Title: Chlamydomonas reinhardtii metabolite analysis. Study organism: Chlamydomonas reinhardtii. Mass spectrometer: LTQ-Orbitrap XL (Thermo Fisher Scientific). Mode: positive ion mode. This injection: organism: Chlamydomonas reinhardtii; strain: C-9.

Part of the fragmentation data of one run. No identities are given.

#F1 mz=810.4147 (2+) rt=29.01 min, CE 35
736.382	100
679.840	73
736.883	71
680.341	57
1164.591	34
665.842	24
737.385	24
1165.596	22
680.842	20
666.343	19
722.384	18
1221.613	17
787.905	16
1065.523	14
722.886	14
1222.618	12
788.406	11
1066.526	9
666.845	8
1166.600	7
994.486	7
793.393	7
723.387	6
727.875	5
792.896	5
1223.616	4
793.892	4
737.886	4
727.377	4
681.345	4
308.172	4
995.491	4
788.910	4
456.239	3
728.375	3
538.280	3

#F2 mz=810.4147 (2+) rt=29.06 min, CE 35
736.382	100
679.840	71
736.883	69
680.341	53
1164.591	34
737.384	25
665.842	22
1165.596	21
680.842	19
666.343	18
722.384	17
787.905	16
1221.613	15
1065.523	14
722.886	14
788.407	12
1222.617	11
1066.525	8
666.846	7
994.486	7
793.393	6
1166.600	6
723.387	6
727.874	6
788.907	5
1223.620	4
793.894	4
308.172	4
792.897	4
727.378	4
995.488	4
456.239	3
728.375	3
538.281	3
439.212	3
681.345	3

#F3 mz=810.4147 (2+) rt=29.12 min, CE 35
736.382	100
679.840	73
736.883	69
680.342	55
1164.591	34
737.385	25
665.842	23
1165.596	21
680.842	20
666.344	20
722.384	18
1221.613	17
722.886	15
787.905	15
1065.523	15
1222.618	12
788.407	10
1066.525	9
994.487	8
666.845	8
1166.600	7
793.394	7
723.388	6
727.875	5
737.887	5
1223.616	5
788.907	4
308.172	4
793.894	4
681.345	4
995.488	4
792.898	4
727.377	4
456.240	3
728.373	3
538.281	3

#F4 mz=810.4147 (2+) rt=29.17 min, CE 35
736.382	100
679.840	79
736.883	74
680.342	61
1164.592	39
737.385	29
665.842	27
1165.596	25
666.344	22
680.842	22
1221.613	20
722.384	19
1065.524	16
787.905	16
722.886	15
1222.618	15
788.406	12
1066.526	10
666.845	9
1166.599	8
994.487	8
793.393	7
723.389	6
737.887	6
1223.618	6
727.875	6
681.344	6
308.172	5
788.908	5
995.490	5
793.894	5
792.898	4
727.377	4
728.375	3
456.239	3
1067.529	3

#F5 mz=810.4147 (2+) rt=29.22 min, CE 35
736.382	100
679.840	75
736.883	72
680.342	58
1164.591	37
737.384	27
665.843	24
1165.596	23
680.842	21
666.344	20
722.384	19
1221.613	18
722.886	16
1065.523	16
787.905	16
1222.617	12
788.406	11
1066.525	9
1166.599	8
994.487	8
666.846	8
793.393	7
723.388	6
681.344	5
1223.618	5
792.896	5
737.887	5
727.874	5
788.907	5
308.172	4
995.489	4
727.378	4
793.894	4
456.239	4
538.280	3
728.374	3

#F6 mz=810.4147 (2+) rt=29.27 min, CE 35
736.382	100
679.840	69
736.882	68
680.341	52
1164.591	32
737.385	24
665.842	23
1165.595	20
680.842	18
666.343	17
722.384	17
1221.612	15
787.904	15
1065.523	14
722.886	13
1222.617	11
788.406	11
994.486	7
793.393	7
1066.526	7
666.845	7
1166.599	6
723.388	6
727.873	5
788.906	4
792.897	4
793.893	4
727.378	4
308.171	4
995.486	4
1223.621	3
456.239	3
728.373	3
538.280	3
681.346	3
439.212	3

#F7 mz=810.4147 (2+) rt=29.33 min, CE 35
736.382	100
679.840	78
736.883	72
680.341	58
1164.591	37
737.385	27
665.842	26
1165.596	23
680.842	21
666.343	21
722.384	18
1221.612	18
1065.523	15
787.905	15
722.886	14
1222.618	13
788.406	11
1066.525	9
666.846	9
1166.598	8
994.487	7
793.393	7
737.886	6
727.874	6
681.345	6
1223.617	5
723.388	5
792.897	5
788.907	4
308.172	4
995.490	4
727.377	4
793.895	4
728.374	3
456.239	3
538.280	3

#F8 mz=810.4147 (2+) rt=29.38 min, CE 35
736.382	100
679.840	70
736.883	66
680.342	55
1164.592	34
737.385	24
665.843	23
1165.596	23
680.842	20
666.344	19
722.385	17
787.905	16
1221.613	16
722.886	14
1065.523	13
1222.618	12
788.406	10
1066.527	8
666.846	8
994.487	7
793.393	7
1166.597	7
723.388	6
727.875	5
793.893	5
1223.620	5
737.888	4
792.896	4
788.908	4
308.172	4
681.346	4
995.489	4
727.378	3
456.238	3
538.281	3
728.375	3

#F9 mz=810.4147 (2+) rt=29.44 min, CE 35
736.382	100
679.840	79
736.883	73
680.341	63
1164.591	39
737.384	29
665.842	29
1165.596	25
680.842	22
666.344	22
1221.613	21
722.384	21
722.886	17
1065.523	16
787.905	15
1222.618	15
788.406	11
1066.526	9
666.845	9
1166.599	8
994.486	8
737.886	7
793.394	7
681.345	6
723.388	6
1223.618	6
727.873	6
788.906	5
995.488	5
792.897	4
793.894	4
727.376	4
308.172	4
728.374	4
538.280	3
456.239	3

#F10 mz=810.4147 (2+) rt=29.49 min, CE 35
736.382	100
679.840	75
736.883	71
680.341	56
1164.591	35
737.384	26
665.842	25
1165.596	22
680.842	21
666.343	20
722.384	19
1221.613	17
1065.523	16
787.905	15
722.886	14
1222.617	13
788.406	11
666.846	9
1066.527	9
1166.599	8
994.486	8
793.394	7
723.388	6
727.875	5
737.887	5
681.345	5
1223.615	5
995.488	4
308.172	4
793.894	4
788.907	4
727.377	4
792.899	4
456.239	4
728.373	3
1358.674	3

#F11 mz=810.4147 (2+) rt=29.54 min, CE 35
736.382	100
679.840	75
736.883	70
680.342	57
1164.591	35
737.385	25
665.843	24
1165.596	23
680.842	21
666.344	20
722.384	18
1221.614	17
1065.524	15
787.905	15
722.887	14
1222.618	13
788.406	10
1066.527	9
666.846	8
1166.599	8
994.487	7
793.393	7
723.388	6
737.887	6
727.875	5
681.345	5
1223.620	5
788.907	4
792.897	4
995.489	4
793.894	4
727.378	4
308.172	4
456.239	3
728.372	3
538.281	3

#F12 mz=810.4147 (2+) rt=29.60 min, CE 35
736.382	100
679.840	70
736.882	70
680.341	54
1164.591	34
737.384	24
665.842	23
1165.595	21
680.842	19
666.343	19
787.905	17
722.384	17
1221.614	16
722.886	14
1065.523	14
1222.616	11
788.406	11
1066.525	8
666.845	8
994.486	7
1166.597	7
793.393	6
723.388	6
727.874	5
788.906	4
1223.619	4
995.489	4
308.172	4
793.893	4
792.897	4
737.887	4
727.377	3
456.239	3
681.345	3
728.374	3
439.212	3

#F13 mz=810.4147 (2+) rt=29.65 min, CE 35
736.382	100
679.840	71
736.882	70
680.341	53
1164.591	33
737.385	25
665.842	22
1165.595	20
680.842	18
666.343	18
722.384	17
787.905	16
1221.613	15
722.886	14
1065.523	13
1222.617	11
788.406	11
1066.526	8
994.485	7
666.845	7
793.393	6
1166.598	6
723.388	6
727.874	5
788.906	4
792.897	4
1223.618	4
793.892	4
308.172	4
995.487	4
456.240	4
727.375	3
737.887	3
681.345	3
728.374	3
538.281	3

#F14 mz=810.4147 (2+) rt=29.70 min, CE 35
736.382	100
679.840	83
736.883	72
680.341	63
1164.591	40
665.842	29
737.385	29
1165.596	25
680.842	23
666.343	22
1221.613	21
722.384	20
1065.523	17
1222.617	16
722.886	16
787.905	15
788.406	11
1066.526	10
666.845	9
994.487	8
1166.599	8
793.393	7
737.887	7
723.388	6
681.345	6
727.873	6
1223.619	5
308.172	5
792.896	5
793.895	5
788.907	4
995.489	4
456.240	4
728.372	4
727.376	3
1136.597	3

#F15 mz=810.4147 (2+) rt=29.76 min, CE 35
736.382	100
679.840	78
736.883	72
680.342	60
1164.591	37
665.842	27
737.385	26
1165.595	23
680.842	22
666.344	20
722.384	19
1221.613	19
1065.523	16
722.886	16
787.905	16
1222.618	13
788.407	11
1066.526	9
666.846	8
1166.598	8
994.487	8
793.393	7
723.388	6
737.887	6
1223.618	6
681.344	6
727.874	6
788.908	5
995.490	5
793.894	4
308.172	4
792.898	4
727.378	4
728.374	3
456.238	3
1358.671	3

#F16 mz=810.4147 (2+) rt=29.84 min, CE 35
736.382	100
679.840	81
736.883	72
680.342	61
1164.592	39
737.385	31
665.842	30
1165.596	25
666.344	23
680.842	22
1221.613	21
722.385	19
1065.523	17
722.886	15
1222.617	15
787.905	15
788.406	12
1066.526	9
1166.601	9
994.487	9
666.846	8
737.887	7
793.394	7
681.345	6
723.388	6
727.874	6
1223.617	6
788.909	6
995.489	5
792.897	4
308.172	4
727.378	4
793.894	4
456.239	4
728.373	4
1067.529	3

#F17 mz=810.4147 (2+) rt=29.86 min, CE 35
736.382	100
679.840	78
736.883	72
680.342	61
1164.591	39
737.385	29
665.842	27
1165.596	24
680.842	22
666.344	21
1221.613	20
722.385	19
1065.524	16
787.905	15
722.886	15
1222.618	14
788.406	11
1066.525	10
666.845	9
994.486	9
1166.599	8
793.394	7
737.887	7
723.389	7
1223.619	6
681.344	6
727.875	6
995.488	5
788.909	5
792.897	4
308.172	4
793.894	4
727.377	4
456.239	3
728.375	3
538.282	3

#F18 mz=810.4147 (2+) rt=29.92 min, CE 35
736.382	100
679.840	83
736.883	76
680.342	62
1164.591	43
737.385	32
665.843	30
1165.596	27
680.842	24
666.344	23
1221.613	23
722.384	20
1065.523	19
722.886	16
1222.618	15
787.905	15
788.406	11
1066.526	10
1166.599	9
994.486	9
666.846	9
737.886	7
793.394	7
681.345	7
723.387	6
727.873	6
1223.618	6
995.489	5
788.907	5
308.172	4
793.893	4
727.377	4
792.897	4
728.373	4
456.240	4
1067.531	3

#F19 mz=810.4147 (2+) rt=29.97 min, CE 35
736.382	100
679.840	78
736.883	72
680.342	61
1164.591	40
737.385	29
665.842	29
1165.596	25
666.344	23
680.842	22
1221.613	21
722.385	20
1065.524	17
722.886	16
1222.617	15
787.905	15
788.406	11
1066.525	9
994.487	8
1166.600	8
666.846	8
793.394	7
737.887	7
727.875	6
681.345	6
723.387	6
1223.619	6
793.893	5
792.896	5
995.490	4
727.377	4
308.172	4
788.909	4
456.239	4
728.374	3
538.281	3

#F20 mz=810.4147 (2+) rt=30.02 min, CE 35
736.382	100
736.883	71
679.840	70
680.341	53
1164.592	34
665.842	24
737.385	24
1165.596	20
680.842	19
666.344	19
722.384	18
787.905	16
1221.613	15
1065.523	14
722.886	14
1222.618	12
788.407	11
1066.525	8
666.846	7
994.487	7
793.393	7
1166.599	6
723.388	6
727.874	6
792.896	4
308.172	4
727.377	4
793.895	4
737.885	4
788.908	4
1223.619	4
995.487	4
456.239	3
681.345	3
538.280	3
728.373	3

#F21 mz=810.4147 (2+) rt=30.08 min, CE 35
736.382	100
679.840	70
736.883	68
680.342	53
1164.591	33
737.385	23
665.842	21
1165.596	21
680.842	18
666.343	18
722.384	16
1221.612	15
787.904	14
1065.522	14
722.886	13
1222.618	11
788.406	10
1066.525	8
666.846	7
994.486	7
1166.600	7
793.393	7
723.388	6
727.873	5
788.906	5
1223.615	4
792.897	4
793.894	4
737.887	4
308.172	4
456.239	4
995.490	4
681.346	3
727.376	3
728.373	3
538.280	3

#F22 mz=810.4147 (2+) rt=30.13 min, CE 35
736.382	100
679.840	77
736.883	70
680.342	59
1164.591	38
737.385	27
665.842	25
1165.596	24
680.842	21
666.344	20
722.385	19
1221.613	18
787.905	15
1065.524	15
722.886	14
1222.618	13
788.407	11
1066.525	10
1166.599	8
994.487	8
666.846	7
793.393	7
723.388	6
681.345	6
737.887	6
727.874	6
1223.619	5
788.908	5
793.895	5
995.489	5
792.897	4
727.377	4
308.172	4
456.239	3
728.374	3
439.212	3

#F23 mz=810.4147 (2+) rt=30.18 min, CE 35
736.382	100
679.840	89
736.883	78
680.342	67
1164.592	47
737.385	35
665.842	35
1165.596	30
1221.613	26
680.842	25
666.344	25
722.384	21
1065.523	19
722.886	19
1222.618	18
787.905	14
1066.526	11
788.406	11
1166.599	11
994.487	10
666.845	9
737.887	9
723.388	7
793.394	7
1223.616	7
681.345	7
727.875	7
788.907	6
995.489	5
727.377	5
792.896	4
308.172	4
793.894	4
728.374	4
456.240	4
1067.528	4

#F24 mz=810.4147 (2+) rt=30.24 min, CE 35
736.382	100
679.840	82
736.883	76
680.342	60
1164.591	41
737.384	31
665.842	30
1165.596	26
666.344	24
1221.614	22
680.842	22
722.384	20
1065.524	17
722.886	16
1222.618	15
787.905	15
788.407	12
1066.525	10
666.846	9
994.487	9
1166.598	9
793.393	7
737.887	7
723.388	7
681.344	7
1223.618	6
727.874	5
788.908	5
995.488	5
792.896	5
308.172	5
793.893	4
727.377	4
538.282	4
456.239	3
728.374	3

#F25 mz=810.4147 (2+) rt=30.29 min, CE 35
736.382	100
679.840	77
736.883	72
680.341	59
1164.591	36
665.842	26
737.385	26
1165.596	23
666.343	22
680.842	21
1221.614	18
722.384	18
722.886	15
787.905	15
1065.523	15
1222.617	13
788.406	12
1066.526	9
1166.598	8
666.846	8
994.486	8
793.394	7
723.389	6
727.874	6
737.886	5
681.345	5
1223.619	5
995.490	5
792.896	5
788.908	4
727.377	4
793.895	4
308.172	4
456.240	4
728.374	3
439.213	3

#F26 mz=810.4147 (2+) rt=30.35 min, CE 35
736.382	100
679.840	75
736.883	68
680.341	57
1164.591	36
737.384	28
665.842	26
1165.596	23
666.344	21
680.842	20
1221.613	18
722.385	18
722.886	16
1065.523	16
787.905	14
1222.617	14
788.406	11
666.845	9
1066.526	9
1166.600	9
994.487	8
793.393	7
723.388	6
737.887	6
727.874	6
681.345	5
1223.618	5
788.907	4
792.896	4
793.894	4
995.490	4
308.172	4
727.378	4
456.240	3
728.374	3
1067.528	3

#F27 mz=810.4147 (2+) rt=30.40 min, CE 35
736.382	100
679.840	72
736.883	67
680.342	54
1164.592	32
737.385	25
665.842	23
1165.596	21
680.842	20
722.384	18
666.343	17
787.905	16
1221.613	15
1065.523	14
722.886	13
1222.616	11
788.406	11
1066.526	8
666.845	8
994.487	7
793.393	7
1166.599	7
727.873	6
723.388	5
792.898	5
793.894	5
727.377	4
308.172	4
1223.618	4
788.909	4
995.490	4
737.887	4
456.239	3
681.346	3
728.373	3
538.280	3

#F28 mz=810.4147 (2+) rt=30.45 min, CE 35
736.382	100
736.883	70
679.840	70
680.342	54
1164.591	33
737.384	26
665.842	22
1165.596	20
680.842	19
722.385	17
666.343	16
787.905	15
1221.613	15
1065.523	13
722.886	13
1222.617	11
788.407	10
1066.525	7
994.488	7
793.393	7
666.845	7
1166.599	6
723.388	5
793.893	5
727.873	5
792.896	4
788.908	4
308.172	4
995.488	4
456.239	4
1223.616	4
538.281	3
728.373	3
727.378	3
1358.673	3
421.202	2

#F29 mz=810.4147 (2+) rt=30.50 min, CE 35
736.382	100
679.840	69
736.883	69
680.342	55
1164.592	34
737.385	23
665.842	23
1165.596	22
680.842	19
666.343	18
722.385	18
787.905	17
1221.614	16
1065.523	14
722.886	14
1222.617	11
788.406	11
1066.526	8
994.487	8
666.846	7
1166.598	7
793.393	6
723.388	6
727.875	5
793.893	4
788.908	4
792.897	4
1223.617	4
727.377	4
737.886	4
681.345	4
308.172	4
995.489	4
456.239	3
728.375	3
538.281	3

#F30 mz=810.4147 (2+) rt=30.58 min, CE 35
736.382	100
679.840	72
736.883	67
680.342	52
1164.591	33
737.385	24
665.842	22
1165.595	21
680.842	20
666.344	19
722.384	17
1221.613	16
787.904	15
1065.524	14
722.886	14
1222.617	12
788.406	11
1066.526	8
793.393	7
1166.597	7
994.488	7
666.846	7
723.388	6
727.874	6
1223.616	4
737.887	4
793.895	4
792.897	4
456.239	4
788.907	4
995.488	4
681.344	4
727.377	3
728.373	3
308.172	3
538.280	3

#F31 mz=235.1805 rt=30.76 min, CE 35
86.096	100

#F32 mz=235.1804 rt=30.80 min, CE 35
86.096	100

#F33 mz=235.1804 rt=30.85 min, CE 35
86.096	100

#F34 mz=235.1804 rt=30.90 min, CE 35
86.096	100

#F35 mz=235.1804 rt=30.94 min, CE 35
86.096	100

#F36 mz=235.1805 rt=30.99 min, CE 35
86.096	100

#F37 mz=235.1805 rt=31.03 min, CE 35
86.096	100

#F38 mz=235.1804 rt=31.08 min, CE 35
86.096	100

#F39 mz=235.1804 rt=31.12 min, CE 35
86.096	100

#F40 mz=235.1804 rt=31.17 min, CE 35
86.096	100
